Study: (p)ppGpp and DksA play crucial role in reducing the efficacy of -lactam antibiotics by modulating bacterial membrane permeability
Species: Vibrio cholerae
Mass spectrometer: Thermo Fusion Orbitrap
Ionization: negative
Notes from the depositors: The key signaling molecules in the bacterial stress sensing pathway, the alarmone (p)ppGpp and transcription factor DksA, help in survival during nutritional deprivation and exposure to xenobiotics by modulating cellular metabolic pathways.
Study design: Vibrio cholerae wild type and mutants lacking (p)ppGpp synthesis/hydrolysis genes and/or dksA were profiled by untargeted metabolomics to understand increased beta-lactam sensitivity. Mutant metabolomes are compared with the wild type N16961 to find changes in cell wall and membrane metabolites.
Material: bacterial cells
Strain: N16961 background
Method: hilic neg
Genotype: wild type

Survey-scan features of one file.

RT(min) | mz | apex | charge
8.02 | 236.9714 | 5.5e3 | -
8.02 | 158.0902 | 4.9e3 | -
8.05 | 376.9063 | 2.5e4 | -
8.05 | 330.8147 | 1.2e4 | -
8.05 | 452.8364 | 1.1e4 | -
8.05 | 428.7917 | 9.7e3 | -
8.05 | 171.0063 | 8.0e3 | -
8.05 | 169.8746 | 7.2e3 | -
8.05 | 490.9147 | 7.1e3 | -
8.05 | 378.9044 | 6.6e3 | -
8.08 | 232.8374 | 7.7e3 | -
8.08 | 318.8644 | 7.6e3 | -
8.08 | 416.8413 | 6.4e3 | -
8.08 | 388.8384 | 6.1e3 | -
8.08 | 129.0192 | 5.1e3 | -
8.11 | 108.9018 | 4.6e4 | -
8.11 | 234.1581 | 6.2e3 | -
8.11 | 272.9135 | 5.2e3 | -
8.14 | 142.0201 | 3.8e4 | -
8.14 | 191.0197 | 1.7e4 | -
8.14 | 180.8399 | 9.7e3 | -
8.14 | 506.8054 | 7.3e3 | -
8.14 | 608.7722 | 5.6e3 | -
8.14 | 584.7278 | 5.4e3 | -
8.14 | 157.0518 | 5.3e3 | -
8.17 | 101.0242 | 4.5e4 | -
8.17 | 352.8619 | 2.3e4 | -
8.17 | 344.8487 | 1.0e4 | -
8.17 | 290.8614 | 6.9e3 | -
8.17 | 117.9546 | 5.4e3 | -
8.17 | 221.0667 | 4.9e3 | -
8.20 | 389.2911 | 1.4e4 | -
8.20 | 474.8834 | 1.1e4 | -
8.20 | 111.0086 | 6.2e3 | -
8.23 | 548.8158 | 1.2e4 | -
8.23 | 194.9058 | 6.8e3 | -
8.23 | 588.7512 | 6.1e3 | -
8.23 | 572.7770 | 6.1e3 | -
8.23 | 154.9281 | 5.1e3 | -
8.26 | 368.8932 | 1.5e4 | -
8.26 | 354.8412 | 5.7e3 | -
8.29 | 122.0246 | 4.7e4 | -
8.29 | 115.0399 | 4.2e4 | -
8.29 | 78.9187 | 7.0e3 | -
8.29 | 121.0391 | 5.9e3 | -
8.32 | 167.8775 | 1.9e4 | -
8.32 | 242.9854 | 8.9e3 | -
8.32 | 550.8136 | 8.2e3 | -
8.32 | 352.9451 | 6.3e3 | -
8.32 | 417.3225 | 6.2e3 | -
8.32 | 279.2331 | 6.0e3 | -
8.32 | 482.7611 | 5.6e3 | -
8.35 | 152.0352 | 1.7e4 | -
8.35 | 426.7940 | 1.0e4 | -
8.35 | 428.8568 | 7.6e3 | -
8.35 | 87.0198 | 5.1e3 | -
8.38 | 194.9466 | 1.6e4 | -
8.38 | 372.8312 | 5.5e3 | -
8.41 | 328.8174 | 1.3e4 | -
8.41 | 526.7690 | 7.7e3 | -
8.44 | 566.7878 | 5.2e3 | -
8.47 | 106.0409 | 3.8e4 | -
8.47 | 178.8404 | 1.1e4 | -
8.47 | 132.8677 | 7.5e3 | -
8.50 | 170.9021 | 1.1e4 | -
8.50 | 180.8399 | 1.1e4 | -
8.50 | 203.0569 | 7.3e3 | -
8.50 | 215.0328 | 5.5e3 | -
8.53 | 243.0754 | 1.7e4 | -
8.53 | 227.1014 | 9.0e3 | -
8.53 | 219.0308 | 8.8e3 | -
8.53 | 134.9444 | 6.3e3 | -
8.56 | 246.0499 | 8.6e3 | -
8.56 | 166.0509 | 7.4e3 | -
8.56 | 215.0099 | 6.4e3 | -
8.56 | 151.0511 | 4.9e3 | -
8.59 | 87.0450 | 6.1e3 | -
8.59 | 134.8647 | 6.0e3 | -
8.59 | 382.8864 | 5.2e3 | -
8.62 | 229.0018 | 4.9e3 | -
8.64 | 173.1043 | 4.0e4 | -
8.64 | 101.0242 | 3.9e4 | -
8.64 | 131.0824 | 9.7e3 | -
8.64 | 220.7929 | 5.9e3 | -
8.64 | 157.0517 | 5.8e3 | -
8.64 | 460.9153 | 5.3e3 | -
8.64 | 648.7726 | 4.9e3 | -
8.67 | 134.0471 | 3.6e4 | -
8.67 | 624.7463 | 6.4e3 | -
8.67 | 96.9599 | 5.6e3 | -
8.67 | 306.7701 | 5.5e3 | -
8.70 | 608.8376 | 6.3e3 | -
8.70 | 662.7671 | 5.5e3 | -
8.73 | 115.0399 | 4.6e4 | -
8.73 | 180.8400 | 1.1e4 | -
8.73 | 248.8115 | 1.1e4 | -
8.73 | 127.0763 | 5.1e3 | -
8.76 | 178.8429 | 1.7e4 | -
8.82 | 526.8343 | 5.3e3 | -
8.82 | 158.0902 | 5.2e3 | -
8.82 | 490.8314 | 5.0e3 | -
8.85 | 165.0192 | 2.2e4 | -
8.85 | 646.7934 | 6.7e3 | -
8.85 | 420.7787 | 5.4e3 | -
8.88 | 205.1598 | 7.2e3 | -
8.88 | 312.8487 | 6.2e3 | -
8.91 | 101.0242 | 4.5e4 | -
8.91 | 228.8481 | 1.1e4 | -
8.91 | 408.8283 | 9.4e3 | -
8.94 | 83.0249 | 4.5e4 | -
8.94 | 105.0456 | 5.1e3 | -
8.94 | 172.1060 | 5.0e3 | -
8.94 | 113.0606 | 4.9e3 | -
8.97 | 604.7828 | 5.0e3 | -
9.00 | 130.9571 | 6.4e3 | -
9.03 | 127.0011 | 4.5e4 | -
9.03 | 392.7970 | 5.7e3 | -
9.06 | 384.7839 | 6.2e3 | -
9.06 | 306.8353 | 6.1e3 | -
9.06 | 94.0297 | 5.5e3 | -
9.06 | 132.0202 | 5.2e3 | -
9.09 | 141.0920 | 5.8e3 | -
9.09 | 312.9268 | 5.2e3 | -
9.09 | 222.7916 | 5.0e3 | -
9.12 | 330.8798 | 7.1e3 | -
9.12 | 306.7701 | 5.2e3 | -
9.15 | 129.0192 | 6.2e3 | -
9.15 | 166.0621 | 4.9e3 | -
9.18 | 161.9445 | 7.5e3 | -
9.21 | 468.8679 | 7.1e3 | -
9.21 | 203.0230 | 6.2e3 | -
9.21 | 127.0763 | 5.4e3 | -
9.21 | 120.9276 | 5.1e3 | -
9.24 | 171.8742 | 6.9e3 | -
9.26 | 130.0409 | 6.5e3 | -
9.26 | 150.0672 | 5.1e3 | -
9.29 | 134.0470 | 3.4e4 | -
9.29 | 282.2521 | 6.5e3 | -
9.29 | 136.9226 | 6.4e3 | -
9.32 | 135.9208 | 1.1e4 | -
9.32 | 236.8613 | 1.0e4 | -
9.32 | 522.7795 | 6.6e3 | -
9.32 | 404.7471 | 5.9e3 | -
9.32 | 112.8969 | 5.2e3 | -
9.32 | 564.7065 | 5.1e3 | -
9.35 | 178.9726 | 5.5e3 | -
9.38 | 134.9444 | 7.4e3 | -
9.38 | 326.1879 | 6.9e3 | -
9.38 | 265.1481 | 6.8e3 | -
9.41 | 83.0249 | 4.3e4 | -
9.41 | 213.1860 | 6.0e3 | -
9.44 | 404.8123 | 5.5e3 | -
9.50 | 468.8104 | 1.1e4 | -
9.50 | 362.9380 | 6.3e3 | -
9.50 | 446.7635 | 5.7e3 | -
9.50 | 123.0086 | 5.6e3 | -
9.50 | 550.7954 | 4.9e3 | -
9.53 | 325.1845 | 2.4e4 | -
9.53 | 450.8386 | 1.4e4 | -
9.53 | 482.7610 | 5.7e3 | -
9.53 | 410.8262 | 5.3e3 | -
9.53 | 606.7768 | 5.2e3 | -
9.53 | 418.7240 | 4.9e3 | -
9.56 | 143.0712 | 4.0e4 | -
9.56 | 134.0471 | 4.0e4 | -
9.56 | 157.0869 | 3.8e4 | -
9.56 | 234.9759 | 1.4e4 | -
9.56 | 241.2174 | 1.1e4 | -
9.56 | 524.7716 | 7.6e3 | -
9.56 | 238.9108 | 5.0e3 | -
9.59 | 339.2002 | 6.2e3 | -
9.62 | 144.0664 | 5.7e3 | -
9.62 | 490.7740 | 5.6e3 | -
9.65 | 98.9667 | 5.0e4 | -
9.65 | 122.0246 | 4.6e4 | -
9.65 | 354.8201 | 5.2e3 | -
9.68 | 370.8151 | 1.2e4 | -
9.68 | 169.0869 | 6.8e3 | -
9.68 | 386.7814 | 5.5e3 | -
9.68 | 298.8806 | 5.5e3 | -
9.68 | 172.0628 | 5.2e3 | -
9.71 | 346.8460 | 9.4e3 | -
9.71 | 670.8377 | 5.7e3 | -
9.74 | 177.0920 | 5.0e3 | -
9.80 | 224.7904 | 5.2e3 | -
9.80 | 380.8895 | 5.1e3 | -
9.80 | 508.7456 | 5.0e3 | -
9.83 | 224.1657 | 1.8e4 | -
9.83 | 320.7469 | 5.9e3 | -
9.83 | 157.0518 | 5.1e3 | -
9.86 | 492.7716 | 4.9e3 | -
9.88 | 311.1689 | 3.3e4 | -
9.88 | 484.7586 | 5.8e3 | -
9.88 | 304.7730 | 5.4e3 | -
9.88 | 648.7907 | 5.3e3 | -
9.91 | 250.9817 | 5.0e3 | -
9.97 | 143.0712 | 3.9e4 | -
10.00 | 432.8728 | 7.7e3 | -
10.00 | 187.0098 | 5.1e3 | -
10.03 | 346.9283 | 5.3e3 | -
10.03 | 154.9472 | 5.3e3 | -
10.03 | 406.9495 | 5.2e3 | -
10.06 | 410.7687 | 5.9e3 | -
10.06 | 566.7696 | 5.3e3 | -
10.06 | 120.9276 | 5.0e3 | -
10.09 | 136.9910 | 5.3e3 | -
10.09 | 158.0902 | 5.3e3 | -
10.12 | 134.0471 | 3.7e4 | -
10.12 | 144.1109 | 3.4e4 | -
10.12 | 121.0392 | 7.2e3 | -
10.12 | 604.7826 | 5.1e3 | -
10.12 | 502.7243 | 5.0e3 | -
10.15 | 444.8232 | 6.8e3 | -
10.15 | 452.8182 | 5.5e3 | -
10.15 | 436.7527 | 4.9e3 | -
10.18 | 588.7512 | 5.8e3 | -
10.24 | 122.0246 | 4.7e4 | -
10.24 | 241.1810 | 5.9e3 | -
10.24 | 402.7556 | 5.8e3 | -
10.24 | 96.9599 | 5.1e3 | -
10.27 | 83.0249 | 4.8e4 | -
10.27 | 238.8011 | 5.2e3 | -
10.30 | 98.9667 | 5.1e4 | -
10.30 | 129.0556 | 4.5e4 | -
10.30 | 159.9652 | 1.4e4 | -
10.30 | 334.8384 | 9.2e3 | -
10.30 | 420.7213 | 7.7e3 | -
10.30 | 384.7839 | 4.9e3 | -
10.30 | 320.8042 | 4.9e3 | -
10.33 | 171.0661 | 5.9e3 | -
10.36 | 312.1722 | 7.2e3 | -
10.39 | 157.0517 | 5.8e3 | -
10.39 | 378.9045 | 5.0e3 | -
10.45 | 312.9326 | 6.0e3 | -
10.47 | 362.8201 | 1.0e4 | -
10.47 | 94.0296 | 5.3e3 | -
10.50 | 127.0763 | 5.7e3 | -
10.50 | 123.0086 | 5.2e3 | -
10.50 | 352.8678 | 5.2e3 | -
10.53 | 134.0471 | 3.3e4 | -
10.53 | 648.7908 | 6.2e3 | -
10.53 | 272.9134 | 5.6e3 | -
10.53 | 155.0098 | 4.9e3 | -
10.56 | 254.8907 | 6.6e3 | -
10.56 | 309.1710 | 5.6e3 | -
10.56 | 248.8688 | 5.1e3 | -
10.56 | 184.9943 | 4.9e3 | -
10.59 | 111.0086 | 5.4e3 | -
10.62 | 127.0011 | 3.9e4 | -
10.62 | 492.8368 | 6.4e3 | -
10.62 | 410.7687 | 5.2e3 | -
10.62 | 312.9269 | 5.1e3 | -
10.68 | 134.0471 | 3.5e4 | -
10.71 | 375.2486 | 5.3e3 | -
10.77 | 380.8894 | 5.1e3 | -
10.80 | 122.0246 | 4.7e4 | -
10.80 | 215.0328 | 5.9e3 | -
10.80 | 302.7807 | 5.8e3 | -
10.80 | 105.0456 | 5.4e3 | -
10.80 | 336.7783 | 5.4e3 | -
10.80 | 326.1109 | 5.1e3 | -
10.80 | 482.7610 | 5.1e3 | -
10.86 | 94.0296 | 5.2e3 | -
10.89 | 115.0399 | 5.0e4 | -
10.89 | 121.0405 | 7.6e3 | -
10.92 | 354.8202 | 5.8e3 | -
10.95 | 424.8023 | 9.9e3 | -
10.98 | 129.0556 | 4.5e4 | -
10.98 | 127.0011 | 3.8e4 | -
11.00 | 136.0515 | 1.2e4 | -
11.00 | 180.8400 | 9.5e3 | -
11.03 | 640.7201 | 6.7e3 | -
11.03 | 670.8376 | 5.6e3 | -
11.03 | 378.8647 | 5.4e3 | -
11.03 | 312.8488 | 5.0e3 | -
11.06 | 109.0406 | 3.6e4 | -
11.06 | 297.1531 | 1.7e4 | 1
11.06 | 120.0565 | 7.1e3 | -
11.06 | 136.0402 | 7.0e3 | -
11.06 | 372.8126 | 6.8e3 | -
11.06 | 194.9557 | 5.0e3 | -
11.12 | 149.0607 | 1.6e4 | -
11.12 | 664.7646 | 5.2e3 | -
11.15 | 134.0471 | 3.7e4 | -
11.15 | 127.0011 | 3.5e4 | -
11.15 | 240.7982 | 6.2e3 | -
11.15 | 588.7512 | 6.2e3 | -
11.15 | 530.8500 | 5.9e3 | -
11.18 | 322.8015 | 4.9e3 | -
11.21 | 107.0249 | 1.3e4 | -
11.21 | 624.7463 | 7.3e3 | -
11.21 | 134.9443 | 6.0e3 | -
11.24 | 590.8142 | 4.9e3 | -
11.27 | 152.0464 | 9.3e3 | -
11.30 | 442.8258 | 7.2e3 | -
11.33 | 85.0293 | 5.1e3 | -
11.36 | 166.0621 | 5.5e3 | -
11.39 | 572.8605 | 9.0e3 | -
11.39 | 143.9155 | 5.3e3 | -
11.42 | 402.7557 | 5.3e3 | -
11.45 | 109.0406 | 3.9e4 | -
11.48 | 143.0712 | 4.0e4 | 1
11.48 | 127.0011 | 3.7e4 | -
11.48 | 148.0515 | 9.9e3 | -
11.48 | 162.9398 | 6.2e3 | -
11.48 | 348.7863 | 5.2e3 | -
11.54 | 134.0358 | 1.1e4 | -
11.54 | 145.0505 | 8.2e3 | -
11.54 | 396.8578 | 5.1e3 | -
11.54 | 164.0208 | 5.0e3 | -
11.57 | 115.0399 | 4.7e4 | -
11.57 | 129.0555 | 4.1e4 | -
11.57 | 566.7877 | 8.5e3 | -
11.57 | 172.1059 | 6.1e3 | -
11.57 | 418.7240 | 6.0e3 | -
11.57 | 318.8644 | 5.7e3 | -
11.59 | 640.7200 | 5.2e3 | -
11.65 | 296.9013 | 1.3e4 | -
11.65 | 346.9283 | 5.0e3 | -
11.68 | 238.8010 | 5.8e3 | -
11.71 | 134.8945 | 4.7e4 | -
11.71 | 115.0399 | 4.3e4 | -
11.71 | 566.7695 | 5.5e3 | -
11.71 | 290.9359 | 5.0e3 | -
11.74 | 506.7481 | 5.7e3 | -
11.74 | 178.0621 | 5.4e3 | -
11.77 | 108.0202 | 9.2e3 | -
11.77 | 82.0296 | 8.3e3 | -
11.77 | 159.9922 | 6.1e3 | -
11.77 | 215.0328 | 5.8e3 | -
11.77 | 272.9134 | 5.0e3 | -
11.83 | 134.9444 | 6.8e3 | -
11.86 | 540.7456 | 9.5e3 | -
11.86 | 272.8381 | 7.0e3 | -
11.98 | 134.8945 | 4.4e4 | -
11.98 | 123.9019 | 1.1e4 | -
11.98 | 183.1026 | 5.6e3 | -
12.04 | 122.0246 | 4.3e4 | -
12.04 | 157.0869 | 4.2e4 | -
12.04 | 93.0092 | 9.5e3 | -
12.04 | 326.1109 | 5.4e3 | -
12.04 | 241.1811 | 5.1e3 | -
12.07 | 115.0399 | 4.8e4 | -
12.10 | 157.0517 | 5.4e3 | -
12.13 | 88.0402 | 1.2e4 | -
12.13 | 670.8377 | 5.9e3 | -
12.13 | 638.7228 | 5.1e3 | -
12.16 | 134.0471 | 4.1e4 | -
12.16 | 194.9556 | 5.7e3 | -
12.19 | 98.9667 | 5.1e4 | -
12.22 | 522.7794 | 5.7e3 | -
12.25 | 161.0454 | 9.7e3 | -
12.25 | 322.7442 | 7.3e3 | -
12.28 | 448.8468 | 7.7e3 | -
12.28 | 280.8876 | 7.3e3 | -
12.28 | 158.0902 | 5.5e3 | -
12.31 | 320.8043 | 5.2e3 | -
12.34 | 622.7494 | 5.6e3 | -
12.34 | 352.2131 | 4.9e3 | -
12.37 | 368.8358 | 3.1e4 | -
12.37 | 127.0511 | 6.4e3 | -
12.37 | 144.0665 | 5.5e3 | -
12.40 | 458.7998 | 8.0e3 | -
12.40 | 458.9094 | 5.3e3 | -
12.42 | 506.7480 | 5.0e3 | -
12.45 | 134.8945 | 4.6e4 | -
12.45 | 265.1481 | 5.9e3 | -
12.45 | 136.9414 | 5.3e3 | -
12.48 | 306.8535 | 6.2e3 | -
12.48 | 514.8184 | 5.5e3 | -
12.48 | 157.0517 | 5.1e3 | -
12.48 | 143.0210 | 5.0e3 | -
12.51 | 282.2522 | 6.8e3 | -
12.51 | 400.7578 | 6.3e3 | -
12.51 | 140.0464 | 5.3e3 | -
12.51 | 132.0201 | 4.9e3 | -
12.54 | 295.2029 | 5.0e3 | -
12.57 | 127.0011 | 3.4e4 | -
12.57 | 122.0358 | 1.2e4 | -
12.57 | 588.8345 | 8.0e3 | -
12.57 | 110.8999 | 6.2e3 | -
12.57 | 164.0208 | 5.0e3 | -
12.63 | 392.8803 | 2.7e4 | -
12.63 | 640.7198 | 5.2e3 | -
12.63 | 648.7907 | 5.1e3 | -
12.63 | 638.7226 | 4.9e3 | -
12.66 | 360.9324 | 6.1e3 | -
12.69 | 588.7512 | 5.4e3 | -
12.69 | 312.9269 | 5.3e3 | -
12.72 | 83.0249 | 5.1e4 | -
12.72 | 151.0512 | 7.6e3 | -
12.72 | 438.8680 | 5.1e3 | -
12.75 | 101.0606 | 2.4e4 | -
12.75 | 564.7901 | 1.0e4 | -
12.75 | 231.0062 | 5.7e3 | -
12.78 | 122.0246 | 4.7e4 | -
12.78 | 370.8334 | 1.9e4 | -
12.78 | 143.9784 | 7.7e3 | -
12.78 | 134.9443 | 6.3e3 | -
12.78 | 426.8777 | 5.4e3 | -
